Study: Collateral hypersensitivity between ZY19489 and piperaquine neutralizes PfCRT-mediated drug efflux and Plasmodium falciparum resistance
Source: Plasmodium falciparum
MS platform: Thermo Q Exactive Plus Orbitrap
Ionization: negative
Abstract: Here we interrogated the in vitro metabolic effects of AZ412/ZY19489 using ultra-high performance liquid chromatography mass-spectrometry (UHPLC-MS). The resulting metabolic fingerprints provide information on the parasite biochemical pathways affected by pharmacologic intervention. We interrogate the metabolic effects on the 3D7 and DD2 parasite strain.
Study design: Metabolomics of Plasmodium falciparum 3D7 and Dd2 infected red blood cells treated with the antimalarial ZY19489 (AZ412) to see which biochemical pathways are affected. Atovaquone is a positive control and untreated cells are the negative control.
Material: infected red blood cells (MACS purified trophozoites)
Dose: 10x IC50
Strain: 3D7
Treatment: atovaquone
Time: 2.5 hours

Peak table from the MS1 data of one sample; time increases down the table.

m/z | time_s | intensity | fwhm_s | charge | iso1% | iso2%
261.135 | 1041 | 1.0e5 | 8 | 1 | 16 | -
376.270 | 1041 | 2.1e5 | 13 | 1 | 16 | -
366.233 | 1041 | 6.4e4 | 14 | 1 | 17 | -
352.248 | 1041 | 6.3e4 | 14 | 1 | 19 | -
331.266 | 1042 | 6.1e4 | 14 | 1 | 16 | 77
332.263 | 1043 | 2.6e5 | 14 | 1 | 18 | 4
375.273 | 1043 | 9.9e4 | 13 | 1 | 15 | 34
256.120 | 1043 | 6.4e4 | 8 | 1 | 13 | -
284.224 | 1044 | 4.7e5 | 9 | 1 | 17 | -
351.267 | 1044 | 9.9e4 | 10 | 1 | 22 | -
390.213 | 1044 | 6.0e4 | 7 | 1 | 14 | -
390.249 | 1045 | 5.3e4 | 10 | 1 | 19 | -
483.419 | 1047 | 7.2e4 | 6 | 1 | 27 | -
258.172 | 1049 | 1.8e5 | 13 | 1 | 14 | -
333.190 | 1050 | 6.4e4 | 7 | - | - | -
334.186 | 1051 | 1.4e5 | 7 | 1 | 13 | -
271.240 | 1051 | 1.0e5 | 9 | 1 | 17 | -
331.262 | 1051 | 7.8e4 | 10 | - | - | -
258.136 | 1051 | 3.2e5 | 7 | 1 | 14 | -
397.309 | 1051 | 1.8e5 | 15 | 1 | 25 | -
364.161 | 1051 | 6.9e4 | 7 | 1 | 12 | -
339.303 | 1053 | 1.3e5 | 10 | 1 | 21 | -
375.280 | 1053 | 1.1e5 | 8 | 1 | 23 | 29
385.309 | 1054 | 2.2e5 | 9 | 1 | 22 | -
279.180 | 1055 | 6.4e4 | 11 | - | - | -
359.256 | 1055 | 2.4e5 | 15 | 1 | 19 | -
379.298 | 1055 | 9.2e4 | 7 | 1 | 25 | -
264.035 | 1055 | 5.3e4 | 70 | - | - | -
529.015 | 1056 | 1.3e5 | 6 | 1 | 21 | -
289.128 | 1056 | 1.2e5 | 7 | 1 | 10 | -
332.209 | 1056 | 9.5e4 | 7 | 1 | 20 | -
288.146 | 1056 | 6.7e4 | 7 | 1 | 15 | -
288.132 | 1056 | 6.0e4 | 5 | - | - | -
278.177 | 1057 | 3.6e5 | 10 | - | - | -
286.203 | 1057 | 5.3e4 | 10 | 1 | 17 | -
338.199 | 1058 | 1.8e5 | 7 | 1 | 18 | -
293.141 | 1058 | 1.2e5 | 7 | 1 | 17 | -
270.136 | 1058 | 1.0e5 | 16 | 1 | 14 | -
255.172 | 1058 | 5.8e4 | 19 | - | - | -
250.182 | 1058 | 2.8e5 | 7 | 1 | 17 | -
